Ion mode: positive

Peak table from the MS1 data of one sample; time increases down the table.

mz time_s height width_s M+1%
1518.703 1063 2.3e1 7 -
722.422 1063 1.9e1 8 -
511.494 1063 1.8e1 4 -
649.640 1064 4.0e1 8 -
661.634 1064 3.8e1 10 -
510.499 1064 3.2e1 7 -
584.508 1064 2.7e1 5 -
939.770 1064 2.2e1 12 -
1076.783 1064 1.6e1 4 -
548.503 1064 4.8e1 4 -
1142.723 1064 4.4e1 5 -
547.492 1064 4.4e1 8 -
614.557 1064 4.3e1 3 -
637.641 1064 3.7e1 7 -
675.662 1064 3.7e1 4 -
572.507 1064 3.6e1 6 -
446.890 1064 2.7e1 3 -
570.588 1064 2.7e1 3 -
639.562 1064 2.6e1 5 -
242.929 1064 2.5e1 9 -
527.531 1064 1.8e1 4 -
562.522 1065 5.0e1 4 -
666.813 1065 4.5e1 13 -
682.635 1065 3.9e1 6 -
629.561 1065 3.8e1 4 -
663.643 1065 3.8e1 5 -
611.631 1065 3.3e1 5 -
773.823 1065 2.6e1 3 -
631.584 1065 4.9e1 17 -
684.632 1065 3.9e1 7 -
431.912 1065 2.7e1 3 -
612.644 1065 2.4e1 6 -
1111.760 1065 2.1e1 3 -
712.893 1065 1.6e1 4 -
619.589 1066 5.1e1 9 -
551.528 1066 4.3e1 6 -
600.538 1066 3.9e1 3 -
601.540 1066 3.8e1 9 -
655.598 1066 3.5e1 7 -
1210.698 1066 3.0e1 3 -
539.527 1066 2.6e1 3 -
509.481 1066 1.9e1 4 -
581.586 1067 4.6e1 3 -
609.611 1067 4.4e1 4 -
520.475 1067 3.9e1 3 -
628.569 1067 3.9e1 11 -
563.526 1067 3.8e1 4 -
613.538 1067 3.8e1 4 -
522.498 1067 3.3e1 5 -
573.516 1067 3.0e1 4 -
626.641 1067 2.7e1 5 -
712.665 1067 2.6e1 8 -
584.610 1067 2.6e1 6 -
556.572 1067 2.5e1 3 -
559.491 1067 2.5e1 7 -
498.496 1067 2.2e1 5 -
462.845 1067 2.0e1 4 -
507.465 1067 1.4e1 2 -
656.609 1067 5.2e1 17 -
633.605 1067 4.9e1 6 -
591.553 1067 4.9e1 4 -
588.546 1067 4.6e1 4 -
549.502 1067 4.3e1 5 -
575.523 1067 3.8e1 5 -
537.516 1067 3.3e1 6 -
746.761 1067 2.8e1 4 -
583.486 1067 2.1e1 4 -
672.639 1068 4.7e1 7 -
441.302 1068 4.5e1 4 -
642.585 1068 4.2e1 8 -
114.014 1069 3.0e1 3 -
101.009 1069 2.3e1 2 -
167.985 1070 3.1e1 4 -
479.711 1070 3.1e1 3 -
124.958 1071 3.4e1 6 -
137.963 1072 2.4e1 3 -
425.760 1072 5.4e1 6 -
358.806 1072 4.5e1 3 -
458.740 1072 3.5e1 4 -
212.882 1072 2.8e1 4 -
272.879 1072 2.7e1 4 -
139.467 1072 2.4e1 3 -
223.990 1073 5.1e1 5 -
314.811 1073 4.2e1 4 -
370.825 1073 3.9e1 7 -
133.928 1073 1.5e1 4 -
370.833 1073 3.7e1 3 -
429.735 1073 3.1e1 4 -
174.958 1073 3.0e1 3 -
397.737 1073 3.0e1 4 -
283.909 1073 2.8e1 4 -
172.958 1074 5.0e1 4 -
259.889 1074 4.7e1 5 -
131.931 1074 4.3e1 3 -
139.924 1074 1.5e1 5 -
627.613 1074 9.1e0 4 -
420.786 1075 3.7e1 6 -
126.964 1075 3.3e1 7 -
453.778 1075 3.1e1 5 -
125.969 1075 2.4e1 4 -
301.888 1075 2.4e1 5 -
304.886 1076 2.9e1 9 -
163.991 1076 2.2e1 4 -
363.795 1076 1.7e1 4 -
287.888 1076 3.5e1 4 -
117.937 1076 2.7e1 6 -
127.457 1076 1.7e1 14 -
403.794 1076 1.2e1 4 -
136.461 1077 1.3e1 4 -
206.433 1077 1.2e1 4 -
156.968 1077 4.8e1 15 -
109.021 1077 2.1e1 8 -
146.979 1078 2.5e1 8 -
572.687 1078 2.0e1 4 -
225.894 1078 1.8e1 3 -
573.678 1078 1.3e1 3 -
169.978 1078 5.0e1 8 -
210.925 1078 5.0e1 6 -
236.943 1078 3.5e1 4 -
133.971 1078 2.1e1 11 -
500.763 1078 1.9e1 4 -
652.644 1078 1.8e1 5 -
246.410 1078 1.0e1 6 -
322.354 1078 1.0e1 5 -
110.519 1079 3.3e1 9 -
386.825 1079 2.9e1 6 -
129.953 1079 2.5e1 5 -
152.999 1079 2.0e1 11 -
140.958 1079 1.8e1 3 -
607.664 1079 1.1e1 4 -
131.933 1079 1.5e1 4 -
148.470 1079 1.3e1 8 -
502.736 1079 1.3e1 4 -
650.634 1079 1.3e1 5 -
124.957 1079 1.2e1 7 -
172.954 1079 1.1e1 4 -
185.962 1080 4.8e1 12 -
185.913 1080 1.9e1 7 -
176.975 1080 1.2e1 3 -
498.674 1080 8.8e0 8 -
317.331 1080 8.8e0 5 -
159.968 1080 5.4e1 22 -
310.848 1080 4.7e1 2 -
293.847 1080 4.4e1 6 -
332.869 1080 1.2e1 5 -
309.840 1081 3.2e1 9 -
275.888 1081 3.2e1 5 -
455.770 1081 2.8e1 4 -
249.385 1081 2.2e1 8 -
291.859 1081 1.8e1 3 -
217.860 1081 1.2e1 3 -
611.645 1081 9.1e0 3 -
122.965 1081 1.2e1 13 -
173.950 1081 1.2e1 8 -
386.832 1082 3.9e1 9 -
408.786 1082 3.0e1 9 -
125.469 1082 2.8e1 8 -
236.947 1082 2.1e1 9 -
305.871 1082 4.9e1 4 -
186.463 1082 1.2e1 5 -
261.899 1082 1.2e1 4 -
199.994 1082 1.1e1 6 -
145.932 1083 2.4e1 6 -
206.430 1083 1.4e1 7 -
654.635 1083 1.2e1 6 -
301.832 1083 9.1e0 4 -
139.965 1083 4.9e1 7 -
165.448 1083 4.4e1 18 19
306.876 1083 1.7e1 5 -
238.941 1083 1.4e1 4 -
310.844 1084 4.5e1 2 -
387.821 1084 1.6e1 6 -
490.735 1084 1.5e1 4 -
138.994 1084 9.1e0 6 -
480.728 1084 9.1e0 4 -
338.839 1084 4.9e1 9 31
305.867 1084 3.7e1 3 -
210.922 1084 2.9e1 4 -
414.744 1085 4.8e1 20 -
223.909 1085 2.9e1 10 -
185.919 1085 2.2e1 8 -
140.953 1085 1.8e1 4 -
336.866 1085 1.5e1 5 -
307.853 1085 1.3e1 5 -
259.887 1086 3.4e1 9 -
134.476 1086 1.7e1 9 -
225.900 1086 1.4e1 5 -
153.947 1086 1.3e1 6 -
332.874 1086 9.1e0 5 -
194.922 1086 1.5e1 3 -
335.872 1086 1.4e1 5 -
172.961 1086 1.1e1 8 -
605.665 1086 1.0e1 3 -
385.829 1087 2.9e1 4 -
507.733 1087 1.4e1 5 -
131.973 1087 2.1e1 4 -
109.018 1087 9.1e0 6 -
310.848 1088 4.9e1 10 -
144.934 1088 2.0e1 10 -
117.962 1088 1.3e1 14 -
